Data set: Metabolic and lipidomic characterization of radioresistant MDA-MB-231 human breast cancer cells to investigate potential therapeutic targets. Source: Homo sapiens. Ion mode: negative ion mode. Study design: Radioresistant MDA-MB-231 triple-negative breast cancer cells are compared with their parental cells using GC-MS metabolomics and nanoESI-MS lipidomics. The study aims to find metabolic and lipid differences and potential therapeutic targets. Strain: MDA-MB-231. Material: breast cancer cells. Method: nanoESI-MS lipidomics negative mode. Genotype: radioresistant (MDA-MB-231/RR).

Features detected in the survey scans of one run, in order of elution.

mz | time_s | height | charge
750.5 | 115 | 3.8e3 | -
776.6 | 115 | 3.6e3 | 1
745.6 | 115 | 2.9e3 | 1
558.5 | 115 | 5.7e3 | -
617.5 | 115 | 3.7e3 | -
628.1 | 115 | 3.5e3 | -
1091.3 | 115 | 3.2e3 | -
810.4 | 115 | 5.2e3 | -
1086.0 | 115 | 4.1e3 | -
1081.3 | 115 | 2.9e3 | -
830.1 | 115 | 2.8e3 | -
1043.0 | 115 | 2.8e3 | -
602.1 | 115 | 2.8e3 | -
656.6 | 115 | 2.8e3 | -
595.3 | 115 | 7.1e3 | -
1086.9 | 115 | 4.9e3 | -
1063.1 | 115 | 4.7e3 | 1
1087.6 | 115 | 4.6e3 | 1
1061.4 | 115 | 4.3e3 | -
626.1 | 115 | 4.3e3 | -
581.3 | 115 | 4.0e3 | -
1097.3 | 115 | 3.7e3 | 1
805.0 | 115 | 3.5e3 | -
1059.8 | 115 | 3.5e3 | -
592.7 | 115 | 3.4e3 | -
1037.4 | 115 | 3.3e3 | -
639.1 | 115 | 3.3e3 | -
1012.5 | 115 | 3.2e3 | 1
815.3 | 115 | 3.1e3 | -
638.5 | 115 | 3.1e3 | -
643.3 | 115 | 3.1e3 | -
508.6 | 115 | 2.9e3 | -
659.0 | 115 | 2.9e3 | -
1067.1 | 115 | 6.9e3 | 1
809.7 | 115 | 6.7e3 | 1
832.8 | 115 | 6.1e3 | -
1065.0 | 115 | 6.1e3 | 1
1068.8 | 115 | 5.7e3 | -
1040.3 | 115 | 4.9e3 | -
550.3 | 115 | 4.4e3 | -
